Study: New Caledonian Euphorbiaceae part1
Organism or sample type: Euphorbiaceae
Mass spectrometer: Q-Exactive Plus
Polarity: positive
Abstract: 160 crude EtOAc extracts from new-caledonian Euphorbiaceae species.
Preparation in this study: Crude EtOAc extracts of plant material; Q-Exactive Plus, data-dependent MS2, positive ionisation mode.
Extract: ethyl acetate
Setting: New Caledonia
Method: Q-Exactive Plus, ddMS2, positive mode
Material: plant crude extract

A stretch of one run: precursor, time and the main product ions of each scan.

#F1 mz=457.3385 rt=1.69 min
strong (>30%): 114.0915 227.1752
medium (5-30%): 228.1589 244.2017 439.3275 340.2584 131.1178 96.0812 440.3137 357.2859 209.1648 327.2277 226.1897
weak (<5%): 115.0951 339.2759 195.1494 113.1077 228.1785

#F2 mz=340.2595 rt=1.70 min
strong (>30%): 209.1647 114.0915 96.0811 340.2591 227.1750 113.1075 322.2487
medium (5-30%): 69.0704 226.1912 228.1598 210.1685 97.0846 115.0752
weak (<5%): 178.0584 79.0548 97.0652 323.2523 228.1790

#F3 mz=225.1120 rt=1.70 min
strong (>30%): 151.0753 165.0909 167.0702 193.0858
medium (5-30%): 168.0780 165.0068 162.0673 225.1118 192.0779 210.0886 150.0676 194.0931 152.0789 137.0116 176.0833 183.1012
weak (<5%): 153.0545 182.0940

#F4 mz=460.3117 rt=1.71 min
strong (>30%): 89.0601 205.0470 133.0859
weak (<5%): 87.0444 177.1122 114.0915

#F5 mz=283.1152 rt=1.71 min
strong (>30%): 283.1153
medium (5-30%): 89.0601
weak (<5%): 121.0282 224.9280 110.0918 229.9463

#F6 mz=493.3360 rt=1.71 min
strong (>30%): 493.3372
medium (5-30%): 379.2674 63.9216
weak (<5%): 85.0289 380.2574 362.2419 205.0473 483.8249 267.1660 422.0814 354.9253

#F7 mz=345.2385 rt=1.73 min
strong (>30%): 114.0915 228.1593
medium (5-30%): 327.2276 245.1858 132.1019 96.0811 227.1752
weak (<5%): 229.1625 115.0949 137.0595 115.0756 55.0548 328.2305 69.0704 195.1495 101.0600 83.0497 214.1445

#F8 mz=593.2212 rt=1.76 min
strong (>30%): 203.0525 232.0705 204.0753 383.1461
medium (5-30%): 593.2250 413.1581 233.0775 185.0423
weak (<5%): 113.0209 201.0367 384.1490 163.0751 189.0904 209.0799 181.0510 112.0133 452.4237 210.0099

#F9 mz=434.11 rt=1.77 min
strong (>30%): 434.1076
medium (5-30%): 70.0655 361.1949 54.0792 109.0948 185.7786 115.0254 300.0695

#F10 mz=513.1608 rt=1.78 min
strong (>30%): 181.0493
medium (5-30%): 167.0688 122.1527
weak (<5%): 149.9656

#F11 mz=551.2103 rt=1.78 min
strong (>30%): 205.0470 293.0993 307.1150
medium (5-30%): 250.0806 551.2077 263.0880 189.0520 249.0735
weak (<5%): 206.0500 308.1199 305.0995 493.2111 234.1849 389.2298 133.0858 97.0996 183.2312

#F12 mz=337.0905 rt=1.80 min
strong (>30%): 337.0894 175.0365 185.0422
medium (5-30%): 301.0544 241.0514 259.0626 225.8865 150.9507 51.0593 97.1316 329.0530 85.0286

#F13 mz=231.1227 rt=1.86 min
strong (>30%): 83.0860 111.0806
medium (5-30%): 175.0964 157.0858 55.0549 69.0704 57.0342 139.0752 129.0910 231.1217
weak (<5%): 95.0860 93.0703 84.0891 121.0650 55.0186 112.0840 79.0546 87.0808

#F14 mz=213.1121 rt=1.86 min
strong (>30%): 83.0860 167.0701 213.1119 111.0806 107.0494 157.0859
medium (5-30%): 175.0965 163.0751 88.0761 55.0549 93.0703 139.0752 95.0858 121.0647 135.0804 79.0547 69.0704 129.0909

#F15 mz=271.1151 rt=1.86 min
strong (>30%): 271.1157
medium (5-30%): 247.0261 215.0747 72.9377 79.0213 61.0111

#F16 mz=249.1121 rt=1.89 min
strong (>30%): 249.1120 159.0804 187.0754 204.0782 131.0856
medium (5-30%): 189.0910 231.1015 161.0960 129.0700 171.0803 157.0648 216.0777 199.0753 143.0859 173.0598 221.1169 170.0725 145.0647

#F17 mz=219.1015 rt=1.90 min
strong (>30%): 189.0909 174.0676 201.0910 219.1013 159.0805
medium (5-30%): 131.0855 141.0697 157.0649 192.9622 129.0697 169.0639 175.0746 134.9565 186.0672 150.9508 190.0942 158.0719 191.1071

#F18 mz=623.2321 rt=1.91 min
strong (>30%): 234.0861 203.0526 137.0597
medium (5-30%): 413.1573 235.0924 153.0546 623.2323 232.0709 211.0962 185.0422 201.0371 461.1758 233.0792 219.0632 113.0214 163.0389 381.1151
weak (<5%): 395.1317

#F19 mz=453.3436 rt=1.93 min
strong (>30%): 209.1647 114.0915 322.2486 453.3428 435.3326 96.0811 226.1913 228.1592
medium (5-30%): 339.2755 227.1756 113.1075 63.9193 340.2586 436.3334 323.2541 210.1681 321.2647
weak (<5%): 69.0704

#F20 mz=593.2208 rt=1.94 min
strong (>30%): 234.0861 203.0524
medium (5-30%): 593.2202 235.0928 383.1463 185.0417 201.0367 374.9792 113.0211 219.0625 95.0106 211.0966
weak (<5%): 112.0133 381.1144 193.0857 375.9835 65.0109 202.0597

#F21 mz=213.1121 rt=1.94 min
strong (>30%): 167.0702 107.0494
medium (5-30%): 163.0753 135.0804 168.0768 195.1017 88.0761
weak (<5%): 180.0764 103.0546 108.0522 79.0549 154.0622 105.0702 131.0487 125.0598 153.0546 164.0791 145.0760

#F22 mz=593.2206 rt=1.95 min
strong (>30%): 234.0860 203.0524
medium (5-30%): 235.0919 593.2215 185.0417 113.0210 201.0370 383.1471 219.0626 204.0560 95.0107 211.0962
weak (<5%): 112.0132 413.1551 381.1139 193.0855 96.0183 384.1487

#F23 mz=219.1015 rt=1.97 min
strong (>30%): 189.0909 174.0675 219.1014 201.0908 159.0804
medium (5-30%): 131.0855 157.0646 141.0699 169.0647 129.0700 186.0675 190.0942 175.0750 134.9563 192.9620 158.0727 191.1063 150.9507

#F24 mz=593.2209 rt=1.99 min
strong (>30%): 234.0863 203.0525
medium (5-30%): 235.0933 593.2186 185.0411 383.1457 201.0370 113.0211 112.0129 589.9606 71.0660 578.3353
weak (<5%): 485.0280 78.0245 62.0227 163.8081

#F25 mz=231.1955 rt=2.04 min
strong (>30%): 177.1638 95.0859 121.1013 107.0859 81.0704 109.1015
medium (5-30%): 83.0860 135.1169 93.0700 85.0651 157.1013 69.0702 123.1172 137.1325 149.1329 178.1671 97.1014 195.1742

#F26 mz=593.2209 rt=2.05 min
strong (>30%): 234.0861 203.0524
medium (5-30%): 235.0924 593.2213 185.0424 383.1478 201.0377 89.0602 113.0211 65.0285 381.1143
weak (<5%): 219.0619 112.0135 413.1565 95.0105 83.0106 202.0601 84.0187

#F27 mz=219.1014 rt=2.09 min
strong (>30%): 189.0908 219.1014 174.0675 201.0910 159.0804
medium (5-30%): 131.0854 157.0650 175.0749 192.9623 141.0693 150.9510 186.0672 169.0645 129.0700 134.9561 159.1167 170.0723 190.0946

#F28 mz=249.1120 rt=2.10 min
strong (>30%): 249.1118 159.0803 187.0752 204.0779 131.0854
medium (5-30%): 189.0908 231.1011 161.0958 129.0699 157.0646 171.0801 216.0780 199.0751 173.0597 145.0646 170.0722 143.0852 169.0760

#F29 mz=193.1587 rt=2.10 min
strong (>30%): 193.1586 175.1479 135.1167 119.0856 95.0859
medium (5-30%): 109.1013 133.1010 81.0703 107.0857 123.0806 137.0959 93.0701 109.0649 149.1321 123.1168 105.0701 69.0704 121.1012

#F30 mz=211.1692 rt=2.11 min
strong (>30%): 95.0859 109.1014 135.1168 69.0705 81.0704 107.0858 119.0856 123.1170 137.0597
medium (5-30%): 93.0703 83.0496 85.0652 137.0959 67.0548 109.0649 71.0497 175.1481 193.1586

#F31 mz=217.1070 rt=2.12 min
strong (>30%): 155.0701 111.0442 173.0807
medium (5-30%): 217.1068 83.0496 101.0600 129.0546 55.0549 89.0601 127.0754 156.0734 87.0445
weak (<5%): 157.0109 85.0652 89.0238 83.0860 199.0961 174.0841

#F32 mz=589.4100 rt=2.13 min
strong (>30%): 588.4094 589.4124

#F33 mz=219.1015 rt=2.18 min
strong (>30%): 189.0910 174.0676 219.1015 201.0910
medium (5-30%): 159.0804 131.0856 157.0647 141.0698 169.0646 186.0674 129.0700 175.0750 190.0944 191.1066 158.0725 170.0725
weak (<5%): 202.0945 161.0961

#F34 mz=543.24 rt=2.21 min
strong (>30%): 153.0181 114.0915
medium (5-30%): 228.1590 543.2360 171.0288
weak (<5%): 154.0211 96.0811 209.1657 227.1749 109.0282 245.1853 341.2440 204.1011 127.0389 81.0335 132.1021 181.9651 340.2587

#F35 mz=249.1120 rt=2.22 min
strong (>30%): 249.1118 159.0803 187.0751 131.0854
medium (5-30%): 204.0776 189.0908 161.0959 231.1017 129.0698 157.0647 171.0800 216.0778 221.1175 143.0849 144.0572 173.0593 170.0725
weak (<5%): 226.9543

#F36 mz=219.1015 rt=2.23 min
strong (>30%): 189.0909 174.0674 201.0909 219.1015 159.0804 131.0855
medium (5-30%): 190.0942 141.0698 157.0647 175.0734 129.0699 169.0646 186.0675 202.0941 158.0718 160.0838 170.0710 191.1080

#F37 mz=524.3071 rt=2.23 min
strong (>30%): 177.1637
medium (5-30%): 85.0288 121.1014 95.0859 97.0288 107.0859 178.1671 115.0391 127.0391 73.0289 133.0495 114.0914
weak (<5%): 195.1747 69.0342 57.0341 135.1168 137.1325 81.0704

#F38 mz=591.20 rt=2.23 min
strong (>30%): 573.3625 591.2047 190.0235
medium (5-30%): 335.0737 181.0492 574.3637 204.0759 409.1112
weak (<5%): 351.0683 353.0841 413.1836 393.1148 191.0286 146.0332 317.0632 307.0773 554.2910 424.3067

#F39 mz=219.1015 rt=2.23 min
strong (>30%): 189.0909 174.0674 219.1013 201.0908
medium (5-30%): 159.0803 131.0855 157.0647 141.0698 169.0645 129.0699 175.0749 186.0674 190.0944 158.0723 191.1068 170.0723
weak (<5%): 202.0946 161.0959

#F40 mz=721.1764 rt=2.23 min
strong (>30%): 297.0390 153.0179 271.0598 269.0444
medium (5-30%): 231.0650 389.1016 270.0488
weak (<5%): 85.0289 219.1011 361.1097 423.0722 298.0426 176.7829 107.0490 317.0313 599.3254 314.9174 359.0908

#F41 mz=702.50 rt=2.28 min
strong (>30%): 701.4937 702.4967

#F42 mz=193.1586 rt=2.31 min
strong (>30%): 193.1587 175.1481 135.1168 119.0857 109.1015
medium (5-30%): 95.0859 133.1012 107.0858 137.0961 81.0704 123.0806 109.0650 105.0702 93.0702 121.1013 149.1325 69.0705 123.1168

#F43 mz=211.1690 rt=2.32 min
strong (>30%): 109.1015 95.0860 135.1170 69.0705 155.0337 81.0704 107.0859 119.0858
medium (5-30%): 57.0707 83.0496 193.1587 175.1480 137.0962 85.0653 93.0702 109.0648 123.1172 121.1013

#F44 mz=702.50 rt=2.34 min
strong (>30%): 702.4968
weak (<5%): 63.7392

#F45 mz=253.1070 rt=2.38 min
strong (>30%): 149.0596 193.0495 121.0649 178.0259
medium (5-30%): 134.0361 181.0494 175.0388 191.1066 235.0962 159.0803 217.0859 131.0855 194.0530 165.0546 150.0629
weak (<5%): 137.0599 163.1118 122.0684

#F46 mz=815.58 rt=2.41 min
strong (>30%): 815.5820
weak (<5%): 65.6846

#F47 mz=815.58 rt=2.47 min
strong (>30%): 815.5798
medium (5-30%): 64.0142
weak (<5%): 64.0179 155.9273 58.9289

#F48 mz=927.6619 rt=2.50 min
strong (>30%): 927.6615

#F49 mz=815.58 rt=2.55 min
strong (>30%): 814.5770 815.5804
weak (<5%): 815.7438

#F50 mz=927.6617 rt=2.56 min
strong (>30%): 927.6613

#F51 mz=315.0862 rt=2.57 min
strong (>30%): 315.0862 300.0627
medium (5-30%): 191.0338
weak (<5%): 301.0663 153.0183 151.0387 272.0667 273.0752 114.0913 163.0386

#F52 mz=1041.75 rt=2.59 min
strong (>30%): 1041.7478 1040.7456

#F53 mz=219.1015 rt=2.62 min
strong (>30%): 189.0909 174.0674 219.1014 201.0908
medium (5-30%): 159.0803 131.0855 157.0647 141.0696 169.0644 129.0699 186.0674 175.0747 190.0940 158.0727 170.0722 191.1066
weak (<5%): 202.0941 161.0962

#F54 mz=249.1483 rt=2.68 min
strong (>30%): 203.1064 161.0958 189.0908
medium (5-30%): 231.1376 161.0595 174.0674 203.1422 147.0803 204.1097 205.1222 249.1475 226.9530 63.9662 190.0978 175.1115 63.9700 143.0855
weak (<5%): 185.0959

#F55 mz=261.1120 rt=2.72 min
strong (>30%): 137.0596 109.0650 81.0703 91.0545 169.1010 163.0752 215.1065 187.1116 83.0495
medium (5-30%): 79.0547 135.0803 117.0700 159.0439 93.0702 143.0854 159.1165 129.0697 177.0541

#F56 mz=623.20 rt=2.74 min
strong (>30%): 329.1018
medium (5-30%): 114.0916 330.1067 228.1587
weak (<5%): 73.0289 209.1648 341.2424 96.0811 314.0788 322.2494 226.1911 313.0710 435.3293 548.4207 227.1751

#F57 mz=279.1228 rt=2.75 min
strong (>30%): 151.0752 165.0545
medium (5-30%): 149.0231 173.0595 123.0440 79.0547 71.0498 215.1066 145.0645 261.1124 233.1173 117.0699 220.0725 145.0287 97.0651 243.1015 139.0753
weak (<5%): 152.0786

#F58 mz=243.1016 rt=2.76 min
strong (>30%): 201.0545 243.1014 183.0803 155.0852 173.0594 211.0750
medium (5-30%): 228.0778 197.0957 165.0694 213.0542 215.1065 225.0905 200.0824 212.0822 187.0750 153.0697 210.0672 173.0961

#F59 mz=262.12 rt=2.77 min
strong (>30%): 201.0543
medium (5-30%): 202.0576 243.1011 173.0594 183.0802 151.0751 165.0543 244.1043 197.0960 228.0777 211.0749 215.1065 204.0410 145.0645 225.0905
weak (<5%): 63.9059 213.0545 155.0854

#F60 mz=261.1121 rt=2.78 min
strong (>30%): 201.0543
medium (5-30%): 243.1012 173.0594 151.0751 165.0544 202.0575 183.0802 197.0958 228.0777 211.0749 215.1061 204.0413
weak (<5%): 155.0853 213.0539 225.0904 186.0309 173.0955 145.0648

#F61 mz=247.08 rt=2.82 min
strong (>30%): 231.0521
medium (5-30%): 232.0554 247.0787
weak (<5%): 187.1113 233.0576 173.0957 191.0701 216.0290 201.1271 229.1214 173.1311

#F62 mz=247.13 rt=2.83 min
strong (>30%): 231.0523 232.0556
medium (5-30%): 247.1306 187.1115
weak (<5%): 201.1268 191.0706 229.1223 173.1319 233.0584 216.0281 173.0959 159.1169 201.0908 224.9270 135.0808 149.0964 83.0500 183.1167

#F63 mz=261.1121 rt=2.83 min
strong (>30%): 201.0543
medium (5-30%): 243.1011 173.0596 183.0803 202.0586 197.0959 228.0776 215.1072 211.0754 155.0853 151.0752
weak (<5%): 201.0904 204.0418 225.0908 165.0692 200.0828 244.1046 213.0553

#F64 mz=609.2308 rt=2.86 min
strong (>30%): 412.1488 114.0911 394.1372
medium (5-30%): 609.2234 397.1236 413.1511 382.1389 228.1593 383.1411 411.1394 425.1538 476.7442 301.0666 96.0811 408.0562 199.1301 331.8029 338.1134

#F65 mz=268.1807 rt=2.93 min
strong (>30%): 74.0969 195.0914
medium (5-30%): 268.1802 175.1227
weak (<5%): 196.0950 75.1002 147.0914

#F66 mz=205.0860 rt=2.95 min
strong (>30%): 145.0647 173.0596 117.0700
medium (5-30%): 155.0603 190.0623 115.0544 146.0680 205.0857 161.0596 174.0630
weak (<5%): 118.0732 187.0754 130.0414 103.0546 191.0663 156.0635 84.9602

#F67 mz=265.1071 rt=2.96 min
strong (>30%): 173.0597 145.0647 217.0860 205.0859
medium (5-30%): 190.0624 63.9576 203.0700 117.0700 174.0632
weak (<5%): 187.0753 159.0804 218.0907 63.9614 161.0590 131.0856 206.0900 167.0700 157.0644

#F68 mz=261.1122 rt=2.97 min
strong (>30%): 137.0596 109.0649 81.0704 91.0545 83.0495 169.1010 215.1060 163.0754 187.1114
medium (5-30%): 93.0702 79.0548 135.0804 159.0441 143.0856 173.0594 117.0702 129.0697 107.0860

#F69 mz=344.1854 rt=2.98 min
strong (>30%): 114.0914 188.0703 326.1747 308.1641 344.1852 218.0809 176.0703
medium (5-30%): 266.1167 228.1587 98.0967 132.1017 309.1671 245.1853 109.1011 327.1786 115.0950 202.0857
weak (<5%): 121.1011

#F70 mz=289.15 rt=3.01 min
strong (>30%): 195.0915
medium (5-30%): 196.0948 289.1523 94.0654
weak (<5%): 92.0498

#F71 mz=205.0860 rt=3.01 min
strong (>30%): 145.0646 173.0595 117.0700
medium (5-30%): 155.0601 205.0856 190.0632 115.0544 84.9601 146.0683 161.0595 187.0756 174.0632 182.9142
weak (<5%): 113.9639 118.0732 159.1168 131.0854 131.0495

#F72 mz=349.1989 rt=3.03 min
strong (>30%): 349.1991 114.0915
weak (<5%): 70.0058 229.9399

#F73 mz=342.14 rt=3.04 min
strong (>30%): 137.0595 291.1009 271.0948 292.1050
medium (5-30%): 270.0881 187.0751 263.1061 239.0696 175.0752 189.0907 283.0962 272.0996 138.0628 240.0753 211.0747 279.1009 217.0851 248.0823

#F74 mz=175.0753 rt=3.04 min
strong (>30%): 175.0752 160.0517
medium (5-30%): 115.0542 143.0490
weak (<5%): 117.0698 119.0857 147.0800 144.0570 133.1012 129.0698 161.0554 151.9385 106.9921 125.0023 91.0544 105.0701 81.0701 147.1166
